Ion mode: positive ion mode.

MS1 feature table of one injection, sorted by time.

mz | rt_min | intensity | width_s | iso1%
169.974 | 3.72 | 1.0e1 | 4 | -
437.201 | 3.73 | 5.6e1 | 4 | -
186.961 | 3.73 | 3.5e1 | 3 | -
221.059 | 3.73 | 1.1e1 | 4 | -
420.247 | 3.74 | 2.1e1 | 5 | -
110.015 | 3.74 | 1.1e1 | 7 | -
113.965 | 3.75 | 5.8e1 | 21 | -
112.012 | 3.76 | 1.7e1 | 5 | -
158.001 | 3.77 | 2.4e1 | 4 | -
410.177 | 3.77 | 2.4e1 | 3 | -
130.009 | 3.77 | 1.7e1 | 5 | -
668.341 | 3.77 | 1.4e1 | 4 | -
102.094 | 3.77 | 1.0e1 | 4 | -
171.997 | 3.78 | 1.3e1 | 4 | -
130.967 | 3.79 | 4.8e1 | 24 | -
743.209 | 3.79 | 3.7e1 | 3 | -
156.969 | 3.79 | 1.1e1 | 4 | -
318.207 | 3.81 | 2.2e1 | 5 | -
332.209 | 3.81 | 1.6e1 | 2 | -
129.128 | 3.81 | 1.1e1 | 3 | -
1215.197 | 3.81 | 5.6e1 | 5 | -
681.070 | 3.81 | 3.7e1 | 3 | -
585.641 | 3.81 | 1.3e1 | 4 | -
675.088 | 3.81 | 1.2e1 | 3 | -
318.537 | 3.81 | 1.0e1 | 4 | -
186.954 | 3.82 | 2.7e1 | 8 | -
1163.303 | 3.82 | 2.2e1 | 2 | -
585.994 | 3.82 | 1.8e1 | 4 | -
461.098 | 3.82 | 1.7e1 | 4 | -
680.059 | 3.83 | 5.1e1 | 5 | -
924.619 | 3.83 | 1.6e1 | 5 | 43
598.151 | 3.83 | 1.2e1 | 5 | -
130.005 | 3.85 | 1.1e1 | 8 | -
406.165 | 3.86 | 5.7e1 | 6 | -
350.173 | 3.86 | 1.5e1 | 3 | -
102.011 | 3.86 | 1.5e1 | 8 | -
607.607 | 3.86 | 4.5e1 | 4 | -
1216.198 | 3.86 | 3.5e1 | 2 | -
615.133 | 3.86 | 1.7e1 | 3 | -
1795.351 | 3.86 | 1.7e1 | 3 | -
1214.192 | 3.87 | 4.9e1 | 3 | -
603.120 | 3.87 | 4.6e1 | 5 | -
635.073 | 3.87 | 4.2e1 | 6 | -
189.125 | 3.87 | 2.5e1 | 2 | -
675.075 | 3.87 | 1.1e1 | 4 | -
579.138 | 3.88 | 6.7e1 | 9 | -
614.139 | 3.88 | 3.5e1 | 6 | -
599.603 | 3.88 | 2.1e1 | 3 | -
1198.210 | 3.89 | 3.8e1 | 2 | -
591.599 | 3.89 | 1.8e1 | 3 | -
330.035 | 3.91 | 1.6e1 | 2 | -
112.016 | 3.92 | 1.3e1 | 7 | -
633.134 | 3.93 | 6.3e1 | 4 | -
627.149 | 3.93 | 4.8e1 | 6 | -
668.071 | 3.93 | 1.4e1 | 3 | -
659.107 | 3.93 | 1.1e1 | 6 | -
667.084 | 3.94 | 5.4e1 | 3 | -
635.117 | 3.94 | 3.2e1 | 3 | -
333.033 | 3.95 | 2.3e1 | 4 | -
727.210 | 3.97 | 4.9e1 | 3 | -
640.275 | 3.97 | 3.8e1 | 4 | -
787.185 | 3.97 | 3.2e1 | 3 | -
158.008 | 3.98 | 2.5e1 | 4 | -
102.018 | 3.98 | 1.1e1 | 4 | -
177.053 | 3.99 | 2.0e1 | 2 | -
159.965 | 3.99 | 1.0e1 | 5 | -
597.156 | 4.00 | 3.2e1 | 3 | -
341.128 | 4.00 | 1.6e1 | 4 | -
111.981 | 4.01 | 1.5e1 | 4 | -
191.143 | 4.02 | 5.3e1 | 3 | -
141.958 | 4.02 | 4.2e1 | 21 | -
440.127 | 4.02 | 1.3e1 | 4 | -
442.129 | 4.03 | 5.5e1 | 3 | -
610.255 | 4.03 | 3.6e1 | 5 | -
115.969 | 4.03 | 1.4e1 | 10 | -
653.817 | 4.03 | 3.2e1 | 3 | -
158.003 | 4.03 | 2.7e1 | 5 | -
169.981 | 4.03 | 1.1e1 | 5 | -
272.113 | 4.04 | 5.4e1 | 3 | -
329.148 | 4.04 | 1.8e1 | 3 | -
416.221 | 4.05 | 2.6e1 | 4 | -
246.192 | 4.06 | 3.8e1 | 3 | -
618.054 | 4.07 | 4.7e1 | 3 | -
664.069 | 4.07 | 3.4e1 | 4 | -
1129.295 | 4.07 | 3.1e1 | 3 | -
1182.206 | 4.07 | 3.0e1 | 2 | -
587.125 | 4.08 | 4.2e1 | 3 | -
589.097 | 4.08 | 1.3e1 | 5 | -
595.153 | 4.08 | 4.1e1 | 3 | -
788.231 | 4.09 | 3.8e1 | 3 | -
475.268 | 4.09 | 1.8e1 | 4 | -
197.113 | 4.10 | 2.0e1 | 4 | -
434.019 | 4.11 | 1.0e1 | 5 | -
610.260 | 4.12 | 5.3e1 | 6 | -
612.161 | 4.12 | 4.9e1 | 5 | -
322.178 | 4.13 | 6.4e1 | 3 | -
431.100 | 4.13 | 5.5e1 | 3 | -
158.003 | 4.14 | 2.4e1 | 11 | -
141.963 | 4.14 | 3.6e1 | 6 | -
466.208 | 4.14 | 1.7e1 | 4 | -
581.161 | 4.14 | 1.5e1 | 4 | -
110.016 | 4.15 | 1.0e1 | 6 | -
773.185 | 4.16 | 5.9e1 | 3 | -
461.253 | 4.16 | 1.5e1 | 2 | -
603.101 | 4.17 | 3.3e1 | 3 | -
1695.434 | 4.17 | 3.3e1 | 2 | -
660.077 | 4.17 | 1.8e1 | 2 | -
587.137 | 4.18 | 6.4e1 | 3 | -
664.065 | 4.18 | 5.9e1 | 3 | -
330.549 | 4.18 | 3.7e1 | 3 | -
900.631 | 4.18 | 2.0e1 | 2 | -
613.157 | 4.18 | 1.4e1 | 4 | -
636.071 | 4.18 | 1.0e1 | 5 | -
159.103 | 4.20 | 4.6e1 | 3 | -
181.050 | 4.21 | 5.3e1 | 2 | -
182.962 | 4.22 | 9.5e0 | 5 | -
757.209 | 4.23 | 4.4e1 | 5 | -
102.010 | 4.23 | 1.4e1 | 4 | -
112.955 | 4.23 | 1.0e1 | 4 | -
130.967 | 4.24 | 5.1e1 | 22 | -
757.221 | 4.24 | 3.8e1 | 4 | -
186.955 | 4.24 | 2.6e1 | 7 | -
111.986 | 4.24 | 1.6e1 | 3 | -
655.199 | 4.24 | 1.5e1 | 3 | -
610.263 | 4.25 | 5.2e1 | 2 | -
141.958 | 4.25 | 3.4e1 | 11 | -
331.161 | 4.25 | 1.2e1 | 3 | -
235.619 | 4.26 | 3.2e1 | 2 | -
129.128 | 4.26 | 2.6e1 | 5 | -
326.076 | 4.27 | 1.1e1 | 4 | -
237.187 | 4.28 | 6.3e1 | 5 | -
651.086 | 4.30 | 3.6e1 | 3 | -
533.161 | 4.30 | 2.5e1 | 4 | -
325.041 | 4.30 | 2.4e1 | 4 | -
637.237 | 4.30 | 1.1e1 | 3 | -
650.089 | 4.30 | 4.6e1 | 4 | -
1189.329 | 4.30 | 2.3e1 | 3 | -
648.577 | 4.30 | 2.2e1 | 4 | -
647.083 | 4.30 | 1.6e1 | 2 | -
1247.247 | 4.30 | 1.1e1 | 4 | -
518.209 | 4.31 | 2.9e1 | 3 | -
594.765 | 4.31 | 2.6e1 | 3 | -
279.173 | 4.32 | 3.7e1 | 4 | -
611.151 | 4.33 | 3.7e1 | 12 | -
186.958 | 4.34 | 2.3e1 | 6 | -
110.018 | 4.34 | 1.5e1 | 10 | -
128.952 | 4.36 | 4.7e1 | 33 | -
593.152 | 4.36 | 2.8e1 | 3 | -
115.963 | 4.36 | 1.8e1 | 6 | -
159.960 | 4.38 | 1.3e1 | 5 | -
112.966 | 4.38 | 1.1e1 | 5 | -
452.229 | 4.39 | 1.7e1 | 5 | -
397.073 | 4.39 | 1.6e1 | 3 | -
105.034 | 4.40 | 5.8e1 | 3 | -
518.216 | 4.40 | 4.4e1 | 5 | -
755.173 | 4.40 | 2.4e1 | 2 | -
472.025 | 4.40 | 1.9e1 | 3 | -
411.077 | 4.41 | 2.3e1 | 3 | -
355.108 | 4.41 | 2.0e1 | 3 | -
1435.302 | 4.41 | 1.5e1 | 3 | -
665.083 | 4.41 | 2.0e1 | 5 | -
809.179 | 4.42 | 3.0e1 | 3 | -
373.245 | 4.42 | 2.8e1 | 3 | -
651.618 | 4.42 | 2.7e1 | 4 | -
785.172 | 4.42 | 2.0e1 | 5 | -
772.196 | 4.42 | 1.6e1 | 4 | -
819.185 | 4.43 | 6.4e1 | 4 | -
647.157 | 4.43 | 5.4e1 | 5 | -
1304.261 | 4.43 | 3.0e1 | 3 | -
788.835 | 4.43 | 2.6e1 | 4 | -
1466.274 | 4.43 | 1.8e1 | 3 | -
803.196 | 4.43 | 1.5e1 | 4 | -
177.051 | 4.43 | 1.2e1 | 5 | -
219.104 | 4.44 | 6.3e1 | 4 | -
115.962 | 4.44 | 1.2e1 | 6 | -
130.969 | 4.46 | 4.1e1 | 6 | -
579.173 | 4.48 | 5.6e1 | 7 | -
736.742 | 4.49 | 3.8e1 | 3 | 39
577.149 | 4.49 | 3.2e1 | 5 | -
611.163 | 4.50 | 4.3e1 | 9 | -
130.007 | 4.50 | 1.4e1 | 8 | -
114.970 | 4.50 | 1.1e1 | 6 | -
186.958 | 4.51 | 3.3e1 | 8 | -
593.140 | 4.51 | 3.0e1 | 4 | -
772.208 | 4.51 | 1.6e1 | 4 | -
536.222 | 4.52 | 3.6e1 | 4 | -
235.180 | 4.52 | 2.2e1 | 3 | -
102.011 | 4.52 | 1.7e1 | 4 | -
360.212 | 4.52 | 1.5e1 | 3 | -
158.005 | 4.52 | 2.6e1 | 9 | -
654.126 | 4.53 | 3.6e1 | 3 | -
332.217 | 4.54 | 5.6e1 | 2 | -
201.126 | 4.54 | 2.4e1 | 3 | -
141.960 | 4.57 | 3.7e1 | 13 | -
496.219 | 4.58 | 5.1e1 | 3 | 28
102.091 | 4.58 | 1.3e1 | 9 | -
110.017 | 4.58 | 1.3e1 | 9 | -
112.016 | 4.61 | 2.0e1 | 12 | -
565.145 | 4.61 | 1.5e1 | 4 | -
130.969 | 4.62 | 4.9e1 | 6 | -
